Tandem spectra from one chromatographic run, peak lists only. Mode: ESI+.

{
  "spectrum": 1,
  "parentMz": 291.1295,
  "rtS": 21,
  "mz": [115.0883, 126.9644, 128.0349, 157.1083, 158.0709, 175.1186, 176.1268, 193.0071, 193.0776, 202.9611, 219.9878, 225.0217, 232.0889, 238.0882, 256.0930, 289.0096, 289.0608, 291.1326],
  "intensity": [8, 10, 10, 12, 10, 25, 8, 9, 9, 9, 11, 12, 10, 29, 14, 9, 9, 100]
}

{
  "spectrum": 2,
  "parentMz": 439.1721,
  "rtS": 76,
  "mz": [148.0750, 149.0694, 160.0730, 165.0020, 177.0500, 178.0486, 203.0882, 207.0270, 266.9459, 308.0892, 312.8574, 364.1424, 408.1313, 418.9619, 436.4369, 437.1608, 439.1746],
  "intensity": [15, 9, 34, 6, 5, 7, 10, 5, 7, 12, 6, 14, 4, 6, 6, 12, 100]
}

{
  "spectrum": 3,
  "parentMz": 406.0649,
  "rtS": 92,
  "mz": [117.0336, 145.0241, 147.0366, 149.0599, 156.0810, 177.0532, 178.0576, 199.0374, 217.0502, 233.0279, 236.0049, 239.0322, 240.1710, 259.1119, 275.0328, 287.0452, 307.0118, 330.0478],
  "intensity": [4, 22, 5, 9, 5, 100, 19, 18, 3, 14, 3, 3, 3, 6, 11, 4, 3, 6]
}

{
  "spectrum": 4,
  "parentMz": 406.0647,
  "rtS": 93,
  "mz": [85.0307, 87.0107, 89.0378, 106.0293, 117.0335, 145.0284, 149.0591, 162.0180, 177.0529, 178.0587, 190.9995, 199.0363, 201.1279, 233.0209, 282.0962, 283.0296, 284.9813, 313.1361],
  "intensity": [5, 3, 4, 3, 7, 18, 10, 3, 100, 8, 4, 7, 4, 9, 5, 5, 4, 5]
}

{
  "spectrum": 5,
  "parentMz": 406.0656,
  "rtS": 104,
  "mz": [145.0333, 146.0301, 149.0534, 174.0910, 177.0538, 178.0555, 179.1040, 194.1570, 216.0710, 231.0476, 233.0235, 238.0811, 239.1129, 247.0546, 256.0284, 259.1132, 288.0374, 338.0161],
  "intensity": [19, 12, 10, 17, 100, 17, 10, 9, 10, 12, 24, 9, 9, 12, 13, 47, 10, 18]
}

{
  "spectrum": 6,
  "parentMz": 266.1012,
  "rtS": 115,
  "mz": [81.0357, 84.0447, 91.0530, 102.0485, 105.0343, 130.0504, 136.9969, 148.0577, 185.0288, 193.0073, 207.0141, 219.1247, 223.0090, 248.0864, 250.0857, 252.9917, 263.0442, 266.0982],
  "intensity": [10, 19, 36, 14, 11, 100, 9, 64, 9, 9, 9, 11, 9, 11, 9, 11, 11, 54]
}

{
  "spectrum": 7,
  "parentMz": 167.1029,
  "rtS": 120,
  "mz": [84.9581, 91.0545, 102.9705, 116.9876, 119.0141, 131.9682, 136.9727, 143.0221, 143.9956, 144.0342, 152.9962, 153.0500, 153.9908, 156.0434, 156.9555, 158.0462, 160.9931, 167.1015],
  "intensity": [18, 8, 8, 11, 8, 10, 8, 13, 8, 8, 7, 9, 10, 12, 8, 10, 11, 100]
}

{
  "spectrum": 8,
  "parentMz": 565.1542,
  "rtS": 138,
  "mz": [177.0559, 178.0671, 207.0675, 283.0571, 309.0704, 313.0671, 314.0687, 315.0786, 337.0718, 343.0790, 367.0751, 397.0963, 415.0935, 416.1050, 433.1162, 434.1117, 444.2052, 565.1602],
  "intensity": [8, 6, 19, 14, 8, 43, 16, 9, 8, 13, 13, 10, 15, 7, 46, 17, 8, 100]
}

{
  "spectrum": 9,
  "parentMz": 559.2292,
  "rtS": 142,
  "mz": [132.0575, 147.0441, 160.0752, 175.0383, 176.0357, 177.0503, 191.1253, 201.0402, 207.0600, 208.0574, 237.0858, 253.0843, 279.1272, 304.1237, 317.0101, 319.0349, 354.1660, 559.2347],
  "intensity": [11, 26, 46, 20, 9, 44, 9, 10, 97, 10, 10, 12, 10, 9, 13, 9, 9, 100]
}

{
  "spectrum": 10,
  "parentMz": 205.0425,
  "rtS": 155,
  "mz": [98.9772, 105.0694, 128.9996, 131.0027, 159.0073, 161.2082, 162.0506, 164.9419, 166.9851, 171.0498, 176.9982, 183.0469, 205.0410],
  "intensity": [6, 18, 12, 10, 11, 4, 12, 9, 8, 26, 5, 8, 100]
}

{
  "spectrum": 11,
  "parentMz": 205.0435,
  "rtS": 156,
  "mz": [97.0317, 98.9744, 105.0648, 118.9431, 149.0198, 153.9753, 158.9631, 159.0011, 171.0518, 171.9746, 173.0117, 174.9890, 177.0072, 183.1138, 184.8784, 184.9751, 202.9877, 205.0434],
  "intensity": [18, 28, 18, 8, 10, 9, 9, 21, 40, 11, 11, 15, 14, 13, 12, 18, 17, 100]
}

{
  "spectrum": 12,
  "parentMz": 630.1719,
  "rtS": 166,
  "mz": [85.0290, 129.0553, 147.0645, 153.0181, 177.0550, 263.0529, 303.0849, 304.0880, 331.1033, 359.0498, 377.0550, 395.0623, 419.0715, 449.1454, 465.1401, 476.1145, 611.1989, 630.1736],
  "intensity": [10, 12, 10, 21, 27, 7, 100, 21, 14, 15, 22, 15, 7, 10, 14, 60, 13, 72]
}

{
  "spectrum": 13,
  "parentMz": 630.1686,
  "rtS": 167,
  "mz": [85.0262, 153.0183, 177.0525, 219.0148, 251.0332, 253.0509, 303.0858, 304.0846, 359.0506, 377.0536, 395.0673, 419.0635, 431.1297, 465.1361, 476.1153, 483.1147, 503.0836, 630.1696],
  "intensity": [9, 15, 30, 10, 9, 12, 100, 16, 11, 36, 29, 10, 9, 25, 67, 15, 9, 94]
}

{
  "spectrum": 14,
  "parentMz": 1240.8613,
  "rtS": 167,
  "mz": [177.0540, 281.0666, 303.0881, 304.0917, 331.0999, 377.0482, 413.1223, 449.1432, 465.1466, 521.0863, 611.1985, 612.2004, 613.1966, 633.1793, 634.1833, 635.1911, 667.1572, 668.1526],
  "intensity": [10, 4, 63, 14, 5, 5, 5, 9, 7, 5, 35, 12, 5, 100, 31, 9, 7, 6]
}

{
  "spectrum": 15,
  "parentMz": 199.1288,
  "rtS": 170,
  "mz": [87.9647, 106.9931, 135.9653, 158.9608, 176.9689, 177.9745, 199.1325],
  "intensity": [10, 14, 5, 8, 12, 8, 100]
}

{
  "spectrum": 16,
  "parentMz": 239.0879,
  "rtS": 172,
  "mz": [149.0582, 167.1461, 181.1085, 182.0792, 207.0578, 215.0690, 218.0806, 231.9394, 232.9710, 239.0880],
  "intensity": [5, 7, 6, 6, 5, 6, 6, 9, 4, 100]
}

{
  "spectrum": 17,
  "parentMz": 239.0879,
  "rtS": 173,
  "mz": [137.0924, 150.9302, 171.0022, 177.0560, 181.0300, 181.1096, 186.0710, 196.9263, 196.9934, 199.0757, 200.0309, 218.0588, 219.0285, 222.0333, 224.8770, 233.0365, 239.0880],
  "intensity": [7, 7, 5, 13, 6, 5, 5, 4, 5, 7, 4, 6, 6, 5, 7, 8, 100]
}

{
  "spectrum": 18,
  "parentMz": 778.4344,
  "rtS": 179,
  "mz": [177.0540, 253.0013, 254.1580, 298.1078, 300.1799, 308.2042, 313.0197, 334.1893, 351.2174, 405.1562, 424.2173, 450.2145, 480.2544, 567.6084, 719.2067, 736.2652, 761.4189, 778.4393],
  "intensity": [3, 3, 3, 4, 3, 3, 3, 4, 3, 3, 3, 3, 3, 3, 3, 3, 3, 100]
}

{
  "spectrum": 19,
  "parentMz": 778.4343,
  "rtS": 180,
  "mz": [146.0527, 159.0891, 166.0864, 207.0572, 275.9142, 306.1985, 311.1471, 493.2813, 509.2225, 527.7635, 610.0976, 613.6708, 622.0309, 662.3557, 677.6171, 708.1988, 738.6382, 778.4395],
  "intensity": [6, 10, 9, 6, 5, 6, 7, 7, 7, 7, 6, 5, 10, 6, 8, 5, 6, 100]
}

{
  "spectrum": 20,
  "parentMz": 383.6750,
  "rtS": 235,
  "mz": [87.1006, 99.9864, 130.0627, 155.0804, 197.9763, 206.0536, 216.9716, 225.0899, 320.7607, 337.0605, 361.1570, 365.6657, 369.1776, 369.6832, 374.6685, 375.6751, 375.9864, 383.6782],
  "intensity": [5, 5, 16, 5, 5, 7, 5, 6, 8, 6, 8, 5, 7, 6, 10, 8, 6, 100]
}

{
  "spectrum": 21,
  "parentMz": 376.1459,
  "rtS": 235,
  "mz": [130.0652, 203.8684, 242.0217, 256.0664, 259.1348, 266.0815, 270.0863, 272.0726, 275.0954, 278.0885, 284.0304, 305.0958, 316.0988, 326.0941, 334.9776, 347.1030, 348.1367, 376.1422],
  "intensity": [46, 5, 6, 5, 7, 6, 5, 7, 5, 5, 7, 6, 5, 5, 9, 6, 6, 100]
}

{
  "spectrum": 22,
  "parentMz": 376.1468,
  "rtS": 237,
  "mz": [116.0009, 127.0392, 130.0647, 147.1034, 178.0841, 179.0290, 189.0039, 196.0665, 209.0778, 234.0939, 305.0108, 335.0849, 339.1276, 342.0833, 349.0786, 357.1897, 372.2163, 376.1483],
  "intensity": [3, 3, 7, 3, 5, 3, 3, 3, 3, 4, 4, 2, 3, 4, 3, 4, 2, 100]
}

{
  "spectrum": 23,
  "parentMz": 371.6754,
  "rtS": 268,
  "mz": [81.0336, 166.9590, 170.9764, 187.0793, 191.0746, 252.0335, 286.0388, 288.9259, 298.1447, 301.3031, 329.6592, 343.0775, 344.0865, 345.8887, 349.6624, 362.6600, 370.0703, 371.6740],
  "intensity": [9, 14, 8, 9, 8, 8, 9, 8, 9, 10, 9, 12, 8, 14, 19, 18, 7, 100]
}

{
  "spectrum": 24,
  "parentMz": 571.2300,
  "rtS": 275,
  "mz": [105.0176, 105.0694, 117.0692, 127.0374, 159.1143, 177.1233, 219.1332, 256.0245, 281.8708, 292.9347, 300.7060, 305.1638, 323.1752, 324.1880, 363.7878, 371.1475, 401.8115, 571.2312],
  "intensity": [2, 2, 4, 3, 33, 8, 3, 2, 2, 2, 3, 6, 20, 2, 2, 3, 2, 100]
}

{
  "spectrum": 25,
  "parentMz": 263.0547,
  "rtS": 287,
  "mz": [104.9424, 131.0258, 143.0068, 148.9911, 168.9355, 193.7755, 207.0324, 222.0040, 224.0511, 225.0326, 226.9612, 227.0573, 235.9712, 239.0643, 251.0455, 260.0401, 261.1310, 263.0577],
  "intensity": [6, 7, 6, 8, 6, 8, 8, 5, 8, 6, 5, 5, 10, 5, 7, 13, 10, 100]
}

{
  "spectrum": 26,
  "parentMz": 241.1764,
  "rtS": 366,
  "mz": [81.0316, 109.0615, 123.1201, 139.0727, 142.0660, 153.0871, 163.0329, 168.1138, 173.0213, 182.9163, 183.1303, 184.1288, 194.1087, 194.9948, 199.0014, 199.9951, 215.9485, 241.1760],
  "intensity": [100, 14, 10, 83, 25, 60, 11, 10, 11, 10, 19, 10, 11, 11, 14, 14, 11, 30]
}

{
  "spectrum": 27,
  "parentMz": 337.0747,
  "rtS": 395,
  "mz": [161.0031, 162.9944, 164.9274, 200.8596, 220.0088, 252.0017, 253.8575, 272.0943, 277.0525, 281.0521, 295.9151, 302.9525, 307.0828, 313.0064, 317.0780, 332.1004, 333.2203, 337.0749],
  "intensity": [6, 6, 4, 6, 7, 4, 4, 3, 5, 6, 5, 6, 7, 6, 4, 5, 6, 100]
}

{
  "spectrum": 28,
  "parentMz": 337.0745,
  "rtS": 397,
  "mz": [204.0728, 204.9635, 251.9711, 330.9306, 335.2161, 337.0752],
  "intensity": [6, 8, 9, 7, 5, 100]
}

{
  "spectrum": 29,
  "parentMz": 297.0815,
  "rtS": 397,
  "mz": [98.9763, 139.8800, 178.9623, 181.9406, 196.9843, 209.0120, 210.0146, 215.0198, 225.0380, 226.0254, 246.9547, 254.9787, 267.0037, 269.9774, 281.0195, 282.9894, 283.0337, 285.0365],
  "intensity": [40, 29, 48, 62, 63, 50, 35, 37, 35, 38, 44, 44, 35, 54, 29, 31, 100, 38]
}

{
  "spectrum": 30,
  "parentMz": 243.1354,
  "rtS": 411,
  "mz": [99.9900, 141.0918, 162.0123, 173.0060, 175.0371, 177.0176, 184.9304, 196.0230, 203.0605, 212.1525, 217.0899, 218.0367, 219.0229, 227.0820, 227.1644, 230.0226, 238.0475, 243.1360],
  "intensity": [6, 6, 6, 7, 6, 6, 7, 6, 9, 8, 7, 7, 6, 7, 6, 6, 8, 100]
}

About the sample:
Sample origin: Citrus sinensis
Instrument: maXis 4G
Extract: ethanol (100%)
Material: leaf
Project: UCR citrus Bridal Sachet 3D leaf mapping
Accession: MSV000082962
